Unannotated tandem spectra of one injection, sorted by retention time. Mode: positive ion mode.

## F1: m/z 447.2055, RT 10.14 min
99.090=145|141.036=562|148.949=51|166.970=31|273.209=99|288.217=88|289.067=687|307.173=285|311.208=149|341.003=33|342.793=46|353.153=232|384.346=39|391.192=262|402.220=85|429.196=176|430.103=59|431.065=999

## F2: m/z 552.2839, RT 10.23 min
331.130=57|339.039=10|377.092=29|387.193=182|395.101=243|433.154=132|451.164=999

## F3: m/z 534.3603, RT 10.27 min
431.363=12|432.288=85|433.256=184|461.223=18|487.347=15|488.372=196|489.311=999|490.212=16

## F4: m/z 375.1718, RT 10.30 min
263.047=743|319.109=999|375.172=373

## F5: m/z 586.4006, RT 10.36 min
349.335=42|371.369=43|431.275=227|471.190=63|487.262=999|487.948=78|495.162=42|505.299=158|521.999=70|523.353=435|526.349=237|528.429=105|541.384=308|545.255=138|551.368=62|552.361=51|568.235=313|569.448=261

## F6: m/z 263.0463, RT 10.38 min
123.113=35|137.146=57|144.951=37|149.152=27|151.195=47|163.210=95|187.175=51|189.182=181|193.079=29|195.163=162|203.126=54|205.191=137|217.214=85|219.083=48|221.175=61|227.152=71|245.120=999|245.924=61

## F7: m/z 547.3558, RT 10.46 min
108.894=162|124.926=155|141.038=168|149.035=301|165.031=384|177.031=364|203.143=400|218.166=361|307.205=223|336.005=157|405.313=999|448.831=200|502.280=339|515.193=303

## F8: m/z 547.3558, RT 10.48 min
164.953=26|341.199=46|362.368=86|371.330=48|405.415=33|471.321=30|473.310=28|484.483=28|487.284=168|488.324=139|489.254=45|491.296=41|501.682=91|502.380=999|515.228=263|529.348=196|532.344=32|538.369=127

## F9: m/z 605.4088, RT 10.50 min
265.232=31|267.246=15|545.303=23|546.411=146|547.346=999|549.224=12|560.392=10|587.239=24|588.266=20

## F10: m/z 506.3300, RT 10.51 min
97.065=25|100.112=25|164.872=23|174.218=19|195.002=30|255.727=21|321.113=22|322.151=23|353.185=48|375.166=33|376.175=367|377.178=548|423.326=19|432.237=239|433.240=912|452.743=24|461.221=999|489.303=583

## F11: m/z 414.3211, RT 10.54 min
85.049=116|97.118=122|108.973=80|111.055=108|123.132=118|137.016=169|144.923=411|193.185=400|211.124=999|217.134=216|235.152=214|253.233=93|337.220=125|351.180=187|355.181=707|369.220=315|396.213=76|397.233=60

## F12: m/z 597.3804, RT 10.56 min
352.258=120|356.071=94|412.285=106|466.210=93|478.484=96|488.452=92|517.198=134|523.363=151|531.024=132|534.390=378|538.599=121|539.734=385|541.129=999|545.106=113|551.143=100|552.330=478|556.268=126|579.319=408

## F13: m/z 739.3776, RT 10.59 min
400.424=207|483.200=177|493.436=162|545.634=295|553.468=255|554.574=377|641.745=364|651.680=208|658.582=307|679.428=323|680.351=188|684.344=181|695.433=308|703.435=492|707.561=171|711.175=327|721.513=999|722.520=402

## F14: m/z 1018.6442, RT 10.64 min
293.129=104|406.103=98|409.719=160|531.302=999|532.338=263|715.698=89|735.103=133|806.239=111|871.587=173|878.587=310|883.574=161|885.067=103|897.194=102|912.205=105|926.536=94|960.656=151|1000.458=344|1001.129=129

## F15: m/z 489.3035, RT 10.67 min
94.941=12|114.903=12|141.996=11|199.090=12|264.053=18|312.156=15|319.108=58|320.113=208|321.115=192|375.173=89|376.175=619|377.178=999|432.236=37|433.241=121

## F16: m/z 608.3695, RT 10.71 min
282.276=106|329.204=161|423.393=165|464.542=146|487.245=150|507.450=155|510.454=168|522.442=107|533.518=207|545.374=135|548.382=261|551.583=152|552.397=315|553.279=238|563.391=593|590.367=547|591.352=999|599.293=132

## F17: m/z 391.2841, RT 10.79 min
113.051=367|148.964=933|150.040=13|166.966=195|191.112=10|259.968=20|261.079=245|278.293=32|279.104=999|315.188=11|335.172=28|346.138=13|373.335=75|374.253=10|391.280=14

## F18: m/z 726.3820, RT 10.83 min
364.244=417|371.284=348|451.367=356|481.316=584|483.371=359|532.409=999|628.539=996|639.270=609|663.513=993|666.396=464|667.355=527|682.427=521|688.388=351|690.475=648|691.448=560|699.968=373|708.686=861|709.636=529

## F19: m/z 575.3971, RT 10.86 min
203.053=143|263.210=255|357.180=165|432.288=271|477.357=344|487.686=197|488.473=999|512.354=551|517.213=189|518.077=143|530.334=301|531.102=139|533.074=225|539.287=148|540.339=137|547.548=359|557.268=736|558.365=284

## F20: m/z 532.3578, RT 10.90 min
319.110=46|375.172=999|376.177=10|431.235=796|487.297=290|532.355=54

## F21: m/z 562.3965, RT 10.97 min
249.103=67|319.287=49|433.303=110|457.211=48|461.419=52|475.275=90|481.426=49|487.424=222|488.433=57|489.420=139|499.399=116|502.368=74|505.289=48|515.807=98|517.277=999|518.227=61|544.398=469|545.305=412

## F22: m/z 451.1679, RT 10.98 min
117.010=105|135.020=63|147.020=81|165.031=248|175.015=193|231.078=83|268.263=188|275.068=100|313.120=57|321.028=107|331.130=999|339.040=66|350.099=75|369.181=44|377.091=350|387.192=117|395.101=254|433.154=144

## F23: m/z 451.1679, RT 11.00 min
268.282=48|307.290=12|314.267=25|331.278=33|339.320=13|353.362=13|369.169=20|372.675=11|377.287=23|387.195=259|391.213=15|395.117=999|396.083=36|406.134=153|407.260=18|410.301=15|433.194=318|434.360=21

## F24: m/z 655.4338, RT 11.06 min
203.112=61|267.277=64|341.373=131|369.388=69|371.411=279|452.825=67|470.414=183|515.512=63|545.431=364|568.325=83|592.544=114|597.491=240|599.322=999|600.382=188|609.622=74|610.370=62|619.179=73|637.541=424

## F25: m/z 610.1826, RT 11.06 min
100.112=33|149.045=161|167.055=33|221.084=292|225.042=28|239.095=132|266.999=47|281.051=156|285.009=280|299.062=173|326.965=17|344.975=48|355.069=999|400.984=111|415.036=99|418.995=70|425.327=35|489.057=16

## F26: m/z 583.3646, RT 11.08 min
91.961=58|113.064=48|127.941=50|142.011=51|160.138=56|198.165=64|332.337=52|380.199=50|415.056=63|425.112=194|426.116=281|481.177=288|482.178=999

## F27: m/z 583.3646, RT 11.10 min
372.150=36|397.718=26|440.370=28|481.233=433|482.199=999|492.184=27|497.225=29|509.325=45|520.370=31|523.506=49|525.381=134|527.234=312|529.585=27|537.418=36|538.268=42|548.371=26|565.329=165|566.302=45

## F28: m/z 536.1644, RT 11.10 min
149.045=560|167.055=100|221.084=114|223.063=106|239.094=60|281.051=816|299.061=999|326.965=51|341.018=110|344.976=166|359.028=156|377.178=39|378.180=53|415.036=591|433.240=42|434.242=81|490.306=53|503.106=90

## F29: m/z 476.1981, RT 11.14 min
137.037=10|169.137=10|220.992=61|295.178=48|340.346=38|369.121=250|395.243=30|413.243=44|416.237=11|418.409=13|431.342=39|443.178=65|458.341=165|459.170=999|459.942=13

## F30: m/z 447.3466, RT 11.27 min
99.122=140|141.047=654|149.030=79|193.052=60|211.072=48|241.086=54|289.112=924|307.163=319|311.214=627|312.284=72|343.088=41|384.248=39|387.232=56|391.262=121|402.051=70|429.322=168|430.256=58|431.120=999

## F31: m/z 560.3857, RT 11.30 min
313.281=150|327.278=144|403.472=183|439.394=117|449.673=219|479.203=195|485.237=122|487.338=192|496.801=226|497.451=859|500.718=140|502.448=197|504.170=255|514.315=124|515.389=697|525.315=224|542.323=999|543.456=341

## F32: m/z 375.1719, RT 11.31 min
263.047=496|319.109=999|375.172=529

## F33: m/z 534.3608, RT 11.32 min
118.062=25|178.977=17|195.004=25|312.951=19|351.058=20|375.172=84|376.175=414|377.178=542|395.085=18|398.691=17|431.234=39|432.237=436|433.240=999|443.046=22|488.297=128|489.302=720|496.109=24|534.360=257

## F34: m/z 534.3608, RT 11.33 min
431.297=18|432.287=102|433.276=178|487.456=24|488.412=299|489.362=999

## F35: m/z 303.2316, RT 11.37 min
149.193=35|161.212=33|175.201=28|183.046=35|187.233=29|189.215=42|201.206=96|203.112=38|215.146=38|219.204=52|233.171=81|241.192=37|243.183=60|247.178=65|257.188=145|267.233=322|285.246=999|286.324=62

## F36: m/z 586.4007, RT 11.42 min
362.409=112|435.381=170|465.249=50|477.454=54|483.454=70|487.354=999|488.665=85|505.394=176|523.316=447|526.335=205|528.563=76|540.928=76|541.608=177|545.353=60|555.273=62|568.413=337|569.528=720|577.118=76

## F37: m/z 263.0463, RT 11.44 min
135.169=77|141.042=60|163.116=67|165.183=49|175.132=147|179.152=74|205.109=160|207.114=90|217.095=80|219.178=46|221.200=75|222.024=55|227.172=84|231.294=56|235.173=70|244.115=42|245.147=999|246.069=154

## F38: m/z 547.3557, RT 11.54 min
288.165=96|361.322=76|362.242=522|371.180=99|422.410=95|442.360=152|471.216=70|484.260=77|487.240=242|488.307=133|489.332=85|491.321=97|501.539=211|502.256=999|503.272=53|515.292=102|529.271=690|530.312=143

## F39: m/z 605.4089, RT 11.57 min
247.296=11|265.265=54|267.278=29|542.387=29|546.324=202|547.360=999|560.312=36|587.363=35

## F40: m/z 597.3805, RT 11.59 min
195.045=132|280.983=120|337.190=140|357.227=139|412.435=176|424.426=128|476.216=122|483.005=240|495.465=127|515.701=127|534.314=396|537.405=363|539.472=393|541.293=296|552.149=617|552.894=217|579.422=999|580.244=265

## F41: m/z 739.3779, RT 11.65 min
342.046=287|414.368=231|535.417=240|545.525=255|547.205=227|554.475=970|579.333=442|641.581=999|665.299=501|668.160=285|679.350=587|680.349=270|684.838=508|694.538=280|703.395=290|704.507=250|721.340=962|722.152=579

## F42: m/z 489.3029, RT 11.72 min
107.942=21|112.140=19|112.912=26|131.148=21|152.849=21|320.113=58|321.116=57|375.171=122|376.175=557|377.178=999|394.379=23|432.235=64|433.242=310|451.146=21|469.072=19

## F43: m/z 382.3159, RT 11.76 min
103.050=999|175.010=515|222.126=28|293.089=26|308.215=28|319.212=33|322.098=27|323.177=33|324.344=32|325.224=62|336.098=28|337.164=535|340.078=38|346.217=31|347.369=53|350.122=27|364.284=330|365.354=170

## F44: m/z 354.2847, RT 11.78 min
103.047=999|118.868=14|163.111=12|175.071=726|192.130=15|255.162=24|266.948=28|291.318=16|294.089=12|295.040=11|296.165=11|298.031=12|299.186=11|309.210=52|319.248=15|335.329=18|336.378=105|337.216=335

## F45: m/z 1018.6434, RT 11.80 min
532.696=276|713.454=289|823.122=256|856.709=213|874.349=161|878.611=999|897.674=323|914.554=192|915.431=164|918.562=202|920.717=157|927.077=181|931.727=221|935.093=378|972.501=183|974.399=168|982.669=191|1000.584=577

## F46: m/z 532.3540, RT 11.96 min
319.110=40|375.172=999|431.234=794|487.296=277|532.354=51

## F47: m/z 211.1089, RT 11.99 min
60.089=27|97.125=55|99.045=208|111.113=66|117.156=51|123.142=115|125.053=44|127.096=31|133.040=31|141.051=27|147.110=157|151.140=166|153.077=89|155.081=259|165.205=234|169.017=197|175.130=142|193.086=999

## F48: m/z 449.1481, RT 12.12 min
154.986=15|242.932=109|260.934=22|313.317=158|337.075=28|393.079=999|394.072=32|403.400=12|404.331=17|417.227=23|431.416=42|433.209=22

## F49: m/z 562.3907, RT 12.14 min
155.167=83|385.353=82|431.271=98|464.289=139|486.679=159|487.480=703|489.117=75|499.464=239|502.559=117|503.272=98|504.352=145|506.237=126|517.392=999|520.149=80|527.169=81|533.193=81|544.411=427|545.322=463

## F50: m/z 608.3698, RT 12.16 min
230.042=93|265.331=103|267.295=118|423.292=91|503.219=225|507.485=164|510.387=166|527.466=106|545.341=141|546.816=999|550.539=122|552.236=172|553.251=112|563.529=139|572.570=129|589.873=105|590.481=377|591.410=496

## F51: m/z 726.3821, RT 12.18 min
325.390=180|393.249=127|532.249=234|541.377=554|610.588=234|627.463=287|628.537=988|640.988=124|645.539=134|664.197=169|666.580=241|667.432=173|668.662=169|684.073=165|688.400=381|690.569=332|708.325=999|709.473=494

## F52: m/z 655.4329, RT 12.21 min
203.216=56|267.278=39|369.341=40|371.436=114|452.197=37|470.506=102|531.367=59|543.296=97|545.466=218|550.531=33|583.280=42|592.477=35|597.306=95|599.316=999|600.319=108|607.354=70|610.377=46|637.346=54

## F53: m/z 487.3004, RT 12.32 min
263.047=14|319.110=213|375.172=999|431.235=129

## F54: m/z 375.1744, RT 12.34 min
263.047=506|319.110=999|375.172=539

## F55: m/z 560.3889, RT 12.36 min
269.118=70|271.265=72|276.333=70|337.299=72|383.329=105|388.433=192|403.209=183|431.333=184|479.359=140|487.339=999|488.270=71|497.335=500|504.335=87|515.359=681|517.288=74|525.428=72|542.293=318|543.373=612

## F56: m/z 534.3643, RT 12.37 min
195.002=35|201.877=23|249.776=21|276.161=21|294.063=19|320.108=32|336.077=21|375.169=151|376.175=729|377.178=981|388.383=20|416.200=21|431.230=67|432.237=399|433.240=999|488.306=41|489.303=381|534.362=100

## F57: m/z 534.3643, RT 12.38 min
431.307=19|432.293=112|433.270=174|487.451=25|488.355=297|489.302=999|489.914=46

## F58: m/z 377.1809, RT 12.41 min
263.046=109|264.050=379|265.052=509|319.109=41|320.112=393|321.115=999|377.178=488

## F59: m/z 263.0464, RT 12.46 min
109.096=31|110.066=54|123.117=67|127.165=77|135.057=48|147.052=24|151.106=43|152.156=47|181.125=35|183.042=34|204.965=88|218.923=21|221.095=66|221.942=30|232.207=21|245.244=999|246.244=160|263.049=327

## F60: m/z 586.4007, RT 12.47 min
255.269=26|400.369=30|431.422=114|465.266=48|469.252=57|477.365=27|487.400=999|490.981=44|505.453=73|523.418=55|526.294=244|528.366=43|541.387=59|544.416=43|545.283=166|550.368=54|568.407=157|569.579=353

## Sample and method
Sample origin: Mus musculus
MS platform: LTQ Orbitrap Velos Pro
Treatment: mock inoculation (PBS)
Method: lipidomics LC-MS/MS positive mode, LTQ Orbitrap Velos Pro
Time: 7 days
Material: lung
Title: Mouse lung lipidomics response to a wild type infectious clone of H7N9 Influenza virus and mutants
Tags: omics, lipidomics, H7N9
